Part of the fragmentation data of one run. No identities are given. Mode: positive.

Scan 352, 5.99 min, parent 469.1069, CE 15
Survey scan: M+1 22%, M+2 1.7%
    Peak m/z    Abundance
-------------------------
     397.299            5
     389.116            6
     360.041           12
     297.141            7
     295.093            5
     293.109            6
     287.920            4
     278.123            6
     277.052            5
     206.988            7
     198.085            4
     165.057          100
     137.070            5
     111.935            5

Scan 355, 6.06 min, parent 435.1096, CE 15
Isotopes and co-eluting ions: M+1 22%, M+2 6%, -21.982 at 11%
    Peak m/z    Abundance
-------------------------
     389.041           14
     345.657           19
     329.953           19
     262.078          100
     261.046           26
     216.947           13
     213.056           14
     198.941           13
     180.928           14
     174.814           16
     172.990           29
     168.072           16
     159.988           16
     103.015           14

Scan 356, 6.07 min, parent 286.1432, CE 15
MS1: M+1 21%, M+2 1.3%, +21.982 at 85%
    Peak m/z    Abundance
-------------------------
     267.962           10
     246.031          100
     244.030           11
     244.003           11
     243.079            9
     216.022           10
     188.086           12
     167.005           16
     157.040           21
     145.013           10
     144.047            9
     134.974           11
     131.036           11
     129.018           11

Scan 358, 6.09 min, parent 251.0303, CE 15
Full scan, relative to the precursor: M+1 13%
    Peak m/z    Abundance
-------------------------
     236.946           95
     216.068           79
     213.264           51
     185.024           71
     182.857           78
     150.854           74
     149.852           56
     149.846           71
     149.038           58
     149.003          100
     136.942           62
     132.854           72
     131.038           63
     125.986           68

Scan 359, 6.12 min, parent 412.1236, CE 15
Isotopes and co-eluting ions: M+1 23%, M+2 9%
    Peak m/z    Abundance
-------------------------
     371.853            7
     352.723            7
     292.873            8
     279.925            7
     248.730            8
     244.972            9
     239.069           16
     238.060            9
     238.054           12
     237.054          100
     234.952            7
     213.967           11
     187.959            8
     108.050            6

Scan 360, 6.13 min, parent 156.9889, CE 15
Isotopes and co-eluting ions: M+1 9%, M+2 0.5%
    Peak m/z    Abundance
-------------------------
     142.022           53
     142.017           18
     130.997           19
     127.007           22
     117.992           20
     116.016           17
     116.012           22
     115.920           21
     115.010          100
     114.001           17

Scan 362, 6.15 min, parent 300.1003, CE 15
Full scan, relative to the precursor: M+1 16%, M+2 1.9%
    Peak m/z    Abundance
-------------------------
     300.100          100
     280.824            8
     257.087            8
     242.053           10
     241.049           18
     171.000            7
     168.966            8
     166.871           11
     144.046           60
     140.948           10
     140.058           15
     139.058           33
     121.054           22
     111.074           31

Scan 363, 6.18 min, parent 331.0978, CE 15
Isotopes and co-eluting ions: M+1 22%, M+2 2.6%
    Peak m/z    Abundance
-------------------------
     219.054           38
     209.074           28
     201.048           55
     191.067           30
     174.070           26
     173.065          100
     171.051           26
     159.054           20
     145.046           22
     135.028           51
     131.035           91
     129.020           20
     115.011           34
     105.030           21

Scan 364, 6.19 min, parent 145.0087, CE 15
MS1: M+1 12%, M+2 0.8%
    Peak m/z    Abundance
-------------------------
     129.021           57
     129.017           29
     128.012           94
     127.002          100
     116.017           55
     116.012           34
     115.010          100

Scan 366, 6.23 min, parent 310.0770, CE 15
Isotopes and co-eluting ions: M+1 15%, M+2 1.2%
    Peak m/z    Abundance
-------------------------
     310.077          100
     251.028           13
     169.034           12
     157.040           14
     156.014           17
     155.022           14
     149.036           23
     144.045           86
     131.031           19
     121.054           31
     108.009           12
     107.043           11
     107.007           19
     105.028           17

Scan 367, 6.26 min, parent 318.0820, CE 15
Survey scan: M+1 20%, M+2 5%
    Peak m/z    Abundance
-------------------------
     302.013           45
     267.010           53
     205.078           59
     169.031           42
     167.007           41
     145.042           95
     142.956           53
     135.062           68
     131.033          100
     122.996           38
     122.020           42
     121.052           58
     117.020           45
     117.009           41

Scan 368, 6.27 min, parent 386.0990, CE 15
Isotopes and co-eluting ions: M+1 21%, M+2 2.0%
    Peak m/z    Abundance
-------------------------
     386.097          100
     371.038           60
     285.093           56
     243.048           60
     211.062           58
     210.051           55
     207.006           66
     185.024           61
     179.938           97
     160.012           58
     153.915           60
     144.043           55
     119.040           59
     117.022           51

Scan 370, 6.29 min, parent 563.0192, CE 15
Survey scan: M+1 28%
    Peak m/z    Abundance
-------------------------
     563.020           43
     388.062           22
     387.058          100
     198.941            6

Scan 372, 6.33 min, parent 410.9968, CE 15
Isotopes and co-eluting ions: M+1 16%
    Peak m/z    Abundance
-------------------------
     267.065           46
     239.070           47
     237.053           35
     235.037          100
     235.022           37
     214.971           41
     199.069           31
     178.996           31
     177.056           47
     170.065           48
     131.031           35
     114.044           36
     109.938           48
     105.031           37

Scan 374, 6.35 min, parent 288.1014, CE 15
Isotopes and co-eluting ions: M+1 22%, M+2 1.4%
    Peak m/z    Abundance
-------------------------
     227.016           13
     203.987           11
     202.988           43
     200.974          100
     172.988           12
     170.976           18
     144.046           17
     142.993           36
     142.024           17
     137.006           18
     129.018           11
     128.013           14
     121.053           11
     115.008           94

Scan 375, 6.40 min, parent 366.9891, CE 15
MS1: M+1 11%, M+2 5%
    Peak m/z    Abundance
-------------------------
     335.098           19
     326.920           20
     288.048           33
     288.040           35
     255.926           23
     202.989          100
     187.974           28
     181.986           20
     178.014           20
     159.986           29
     142.992           24
     138.008           48
     137.002           40
     116.001           21

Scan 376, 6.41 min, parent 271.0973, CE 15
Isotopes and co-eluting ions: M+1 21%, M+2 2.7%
    Peak m/z    Abundance
-------------------------
     200.973           29
     188.983           36
     188.978           51
     187.135           24
     179.013           25
     170.978           27
     160.997           28
     153.986           27
     133.013           25
     122.996           49
     121.000           27
     117.022           31
     115.009          100
     103.013           30

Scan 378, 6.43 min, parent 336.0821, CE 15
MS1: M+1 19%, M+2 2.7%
    Peak m/z    Abundance
-------------------------
     336.081           94
     237.074           11
     175.044           12
     157.039           12
     147.058          100
     145.047           11
     144.045           32
     133.048           20
     129.017           19
     119.037           37
     115.009           24
     106.878           24
     106.033           11
     105.028           55

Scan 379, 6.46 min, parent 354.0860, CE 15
    Peak m/z    Abundance
-------------------------
     274.036           67
     232.993           12
     189.984           18
     188.979          100
     188.975           35
     170.976           17
     161.996           14
     160.995           32
     146.985           25
     142.992           16
     133.012           11
     115.009           27
     107.043           14
     105.028           15

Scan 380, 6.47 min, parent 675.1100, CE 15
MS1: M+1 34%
    Peak m/z    Abundance
-------------------------
     652.555           75
     626.992          100
     617.196           69
     592.004           69
     586.982           81
     533.707           92
     484.999           92
     427.020           96
     381.927           77
     299.369           65
     220.916           73
     194.039           71
     180.024           65
     126.914           83

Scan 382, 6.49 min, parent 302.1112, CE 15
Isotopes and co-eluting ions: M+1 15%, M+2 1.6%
    Peak m/z    Abundance
-------------------------
     302.111          100
     244.069            2
     244.062            3
     243.061           41
     200.975            5
     162.049            2
     159.074            4
     145.048            4
     144.045           43
     141.069            2
     129.027            3
     123.068            8
     103.034            3

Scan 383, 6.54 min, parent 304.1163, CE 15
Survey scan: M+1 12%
    Peak m/z    Abundance
-------------------------
     298.852           31
     287.047           38
     286.028           33
     245.065           34
     237.010           40
     205.950           31
     202.994           47
     187.057           35
     173.000           34
     149.080           63
     145.050           34
     144.049           75
     136.941           31
     115.013          100

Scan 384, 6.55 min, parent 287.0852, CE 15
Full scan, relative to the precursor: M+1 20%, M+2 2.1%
    Peak m/z    Abundance
-------------------------
     223.069           73
     216.102           61
     189.998           75
     161.994           80
     160.029           59
     157.047           81
     149.006           70
     145.049           62
     143.035           74
     143.031           71
     139.945           71
     131.039           66
     123.002           59
     117.029          100

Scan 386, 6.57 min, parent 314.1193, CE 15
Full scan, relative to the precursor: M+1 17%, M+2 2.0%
    Peak m/z    Abundance
-------------------------
     314.118          100
     292.975            8
     223.270            8
     215.824           11
     192.985           21
     153.072           10
     145.051           12
     144.050           21
     135.068            9
     134.060           10
     129.025            9
     107.048           10
     106.030           12
     105.033            9

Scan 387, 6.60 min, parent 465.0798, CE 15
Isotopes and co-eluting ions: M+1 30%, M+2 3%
    Peak m/z    Abundance
-------------------------
     465.078           64
     371.059           32
     357.049           30
     293.066           30
     291.127           33
     291.051           51
     290.119           48
     290.112           33
     290.041           45
     289.115           29
     289.108           67
     289.043           41
     271.109          100
     149.079           52

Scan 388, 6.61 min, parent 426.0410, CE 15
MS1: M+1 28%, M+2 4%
    Peak m/z    Abundance
-------------------------
     367.992           65
     299.075           55
     223.066           58
     203.068           99
     194.959           53
     183.052           53
     178.934           51
     175.011           68
     173.072           53
     171.022           53
     159.058           50
     147.064           73
     131.037           74
     120.036          100

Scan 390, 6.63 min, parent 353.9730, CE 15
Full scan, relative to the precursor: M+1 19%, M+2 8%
    Peak m/z    Abundance
-------------------------
     275.048           10
     274.046          100
     188.986           70
     171.054            8
     170.985           14
     161.002           15
     152.052           11
     146.992           15
     135.069           24
     132.008           16
     131.041            9
     116.020            9
     115.012           27
     109.063            8

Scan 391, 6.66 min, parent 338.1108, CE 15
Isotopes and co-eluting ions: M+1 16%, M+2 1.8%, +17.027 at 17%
    Peak m/z    Abundance
-------------------------
     338.111          100
     280.063           11
     279.060           34
     177.067            4
     177.062           13
     159.059            7
     156.994            5
     150.082            8
     149.080           31
     144.050           31
     135.068            6
     133.055            3
     121.058           10
     107.048            6

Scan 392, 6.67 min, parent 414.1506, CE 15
    Peak m/z    Abundance
-------------------------
     355.132           59
     294.007           71
     255.011           80
     230.893           59
     221.079           90
     212.075           80
     209.031           75
     207.043           66
     181.021           71
     171.057          100
     162.945           73
     158.988           58
     147.951           58
     130.027           73

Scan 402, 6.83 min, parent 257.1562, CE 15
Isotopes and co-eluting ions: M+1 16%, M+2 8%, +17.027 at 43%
    Peak m/z    Abundance
-------------------------
     237.826           50
     226.034           49
     215.118           88
     211.117           53
     210.776           46
     194.936           53
     192.078          100
     175.113           54
     159.182           54
     150.069           50
     144.093           54
     131.090           77
     121.089           46
     120.119           53

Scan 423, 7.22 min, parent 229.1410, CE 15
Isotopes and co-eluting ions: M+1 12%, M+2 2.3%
    Peak m/z    Abundance
-------------------------
     229.142          100
     214.073           26
     208.255           25
     207.071           25
     205.068           39
     204.093           61
     199.226           49
     190.067           31
     169.104           34
     143.085           33
     128.049           28
     119.024           49
     116.056           31

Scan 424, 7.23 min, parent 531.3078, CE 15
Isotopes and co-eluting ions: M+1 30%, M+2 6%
    Peak m/z    Abundance
-------------------------
     531.307          100
     514.250           54
     471.194           44
     455.217           35
     451.149           35
     411.154           34
     409.273           45
     408.275           75
     398.189           57
     342.110           62
     336.184           54
     311.168           55
     291.132           36
     210.937           41

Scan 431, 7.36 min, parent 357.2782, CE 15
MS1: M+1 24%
    Peak m/z    Abundance
-------------------------
     257.132           51
     237.165           49
     236.848           54
     233.087           68
     229.196           49
     186.084           60
     182.104           54
     173.116          100
     170.022           68
     161.131           79
     146.101          100
     133.100           62
     130.050           56
     127.997           92

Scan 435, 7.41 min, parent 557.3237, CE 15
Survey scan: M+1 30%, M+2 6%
    Peak m/z    Abundance
-------------------------
     553.084          100
     517.102           55
     510.974           62
     492.455           43
     492.362           45
     486.927           52
     431.107           92
     414.654           43
     380.326           40
     364.152           43
     304.055           45
     301.143           47
     213.037           42
     130.049           47

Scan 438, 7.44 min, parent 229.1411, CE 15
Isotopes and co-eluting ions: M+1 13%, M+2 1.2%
    Peak m/z    Abundance
-------------------------
     229.141           85
     213.053           63
     208.816           37
     202.980           40
     197.146           40
     193.807           44
     186.091           44
     174.127           51
     151.810          100
     151.041           38
     143.055           67
     127.995           36
     104.955           34
     103.006           47

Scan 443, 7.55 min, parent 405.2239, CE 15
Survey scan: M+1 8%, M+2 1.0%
    Peak m/z    Abundance
-------------------------
     405.225          100
     372.119           18
     342.347           11
     338.233           11
     321.172           14
     320.229           15
     306.025           16
     239.838           15
     184.884           18
     180.076           16
     179.069           20
     133.066           10
     131.073           12
     107.087            9

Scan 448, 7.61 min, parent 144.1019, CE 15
    Peak m/z    Abundance
-------------------------
     131.071          100
     117.057           69
     108.070           62

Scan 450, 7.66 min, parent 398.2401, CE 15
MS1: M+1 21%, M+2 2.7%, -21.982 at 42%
    Peak m/z    Abundance
-------------------------
     398.240          100

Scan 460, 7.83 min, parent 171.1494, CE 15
    Peak m/z    Abundance
-------------------------
     157.087           43
     143.075           33
     141.070          100
     133.065           52
     130.064           45

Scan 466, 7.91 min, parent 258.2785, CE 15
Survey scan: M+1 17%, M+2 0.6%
    Peak m/z    Abundance
-------------------------
     258.276           98
     240.772           52
     235.911           68
     232.237           91
     230.751           61
     222.833           50
     221.101           54
     217.148           52
     201.100           57
     201.076          100
     200.256           59
     157.868           71
     147.855           57
     141.112           59

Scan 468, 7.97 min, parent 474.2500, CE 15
    Peak m/z    Abundance
-------------------------
     357.150          100
     311.185           87
     301.807           91
     266.013           65

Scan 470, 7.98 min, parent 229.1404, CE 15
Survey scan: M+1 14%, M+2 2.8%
    Peak m/z    Abundance
-------------------------
     229.142           83
     218.042           46
     216.231           88
     215.887           58
     200.810           75
     197.189           48
     192.143           79
     165.093           81
     162.906           87
     152.059           58
     134.099           54
     114.859           65
     112.875          100
     103.055           75

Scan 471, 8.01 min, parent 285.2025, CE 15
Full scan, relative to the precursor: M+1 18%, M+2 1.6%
    Peak m/z    Abundance
-------------------------
     269.074           23
     268.872           22
     243.071           26
     242.108           38
     227.198           27
     222.903           35
     179.015           31
     156.887          100
     145.902           19

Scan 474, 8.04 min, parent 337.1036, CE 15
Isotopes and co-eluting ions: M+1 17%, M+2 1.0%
    Peak m/z    Abundance
-------------------------
     337.104          100
     334.034           67
     312.050           53
     267.808           52
     247.032           87
     245.291           49
     242.906           53
     222.886           73
     209.847           99
     203.124           62
     171.925           65
     147.847           49
     127.978           64
     116.990           70

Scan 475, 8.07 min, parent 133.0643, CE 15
    Peak m/z    Abundance
-------------------------
     133.065           37
     126.961          100
     112.547           57
     100.956           43

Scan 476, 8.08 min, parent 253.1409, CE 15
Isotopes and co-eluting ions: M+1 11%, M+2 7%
    Peak m/z    Abundance
-------------------------
     240.187           57
     225.188          100
     210.937           33
     208.063           39
     197.102           59
     195.103           39
     181.088           49
     170.994           33
     167.049           71
     148.111           57
     144.055           67
     142.956           59
     123.028           53

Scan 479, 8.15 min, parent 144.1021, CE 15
    Peak m/z    Abundance
-------------------------
     144.103           43
     113.037          100

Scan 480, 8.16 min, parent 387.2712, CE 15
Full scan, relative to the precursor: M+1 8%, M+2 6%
    Peak m/z    Abundance
-------------------------
     312.129           70
     308.949           46
     308.195           41
     280.171          100
     267.091           49
     262.143           59
     239.074           92
     185.970           43
     179.998           89
     149.022           59

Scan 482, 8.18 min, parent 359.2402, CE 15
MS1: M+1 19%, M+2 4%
    Peak m/z    Abundance
-------------------------
     359.239          100
     338.251            3
     317.059            3
     288.942            3
     283.085            3
     259.065            3
     252.122            4
     248.736            3
     243.308            6
     203.828            2
     194.196            5
     155.865            3
     155.062            2
     132.924            4

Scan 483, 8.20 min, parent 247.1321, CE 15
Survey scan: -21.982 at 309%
    Peak m/z    Abundance
-------------------------
     207.031           44
     171.924           94
     152.060           85
     134.045           62
     129.057           71
     117.069          100

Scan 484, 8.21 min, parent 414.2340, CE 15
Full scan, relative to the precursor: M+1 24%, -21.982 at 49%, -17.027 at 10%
    Peak m/z    Abundance
-------------------------
     396.230           54
     388.433           86
     353.317           64
     344.352           89
     332.766           57
     315.138          100
     281.249           71
     270.240           57
     217.048           71

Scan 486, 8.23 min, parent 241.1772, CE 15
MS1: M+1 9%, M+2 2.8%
    Peak m/z    Abundance
-------------------------
     238.260           57
     230.076           67
     227.162           55
     200.151           81
     198.088           62
     189.773           90
     182.896          100
     154.048           55
     145.910           55
     130.903           62
     121.133           57
     117.936           59
     114.857           50
     103.074           74

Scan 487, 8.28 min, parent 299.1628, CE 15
    Peak m/z    Abundance
-------------------------
     293.679           39
     265.864           42
     259.991           64
     218.007           64
     210.035           47
     199.875           42
     192.000           53
     173.828          100
     120.103           49

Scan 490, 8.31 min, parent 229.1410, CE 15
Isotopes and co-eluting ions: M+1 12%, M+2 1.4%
    Peak m/z    Abundance
-------------------------
     229.143           98
     222.742           83
     210.201           50
     204.146           56
     192.121           62
     190.113           52
     189.164          100
     184.091           44
     180.081           56
     178.989           71
     176.814           62
     149.974           48
     122.034           51
     121.112           46

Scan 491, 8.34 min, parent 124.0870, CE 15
    Peak m/z    Abundance
-------------------------
     117.032          100

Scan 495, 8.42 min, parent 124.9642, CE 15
    Peak m/z    Abundance
-------------------------
     113.964          100
     102.163           71

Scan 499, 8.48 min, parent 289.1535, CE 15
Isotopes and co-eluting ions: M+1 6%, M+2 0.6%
    Peak m/z    Abundance
-------------------------
     274.144          100
     259.132           82
     212.027           53
     204.171           47
     187.063           94
     136.954           65
     118.963           58

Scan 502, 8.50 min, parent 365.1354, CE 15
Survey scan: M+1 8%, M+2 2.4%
    Peak m/z    Abundance
-------------------------
     362.196          100
     357.755           48
     347.111           46
     346.973           48
     338.026           55
     328.921           49
     322.133           58
     316.939           58
     309.199           63
     303.817           48
     302.052           46
     301.759           75
     271.897           58
     166.915           51

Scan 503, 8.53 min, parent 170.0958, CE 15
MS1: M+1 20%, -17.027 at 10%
    Peak m/z    Abundance
-------------------------
     170.098           49
     170.094           58
     117.051          100

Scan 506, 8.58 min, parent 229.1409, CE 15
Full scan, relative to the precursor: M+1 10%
    Peak m/z    Abundance
-------------------------
     229.139          100
     226.777           31
     191.862           40
     190.861           25
     179.109           31
     174.791           24
     172.156           22
     163.973           36
     163.152           27
     146.129           24
     120.839           31
     117.060           56
     109.965           31
     104.867           37

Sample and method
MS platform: Waters SYNAPT G2-S
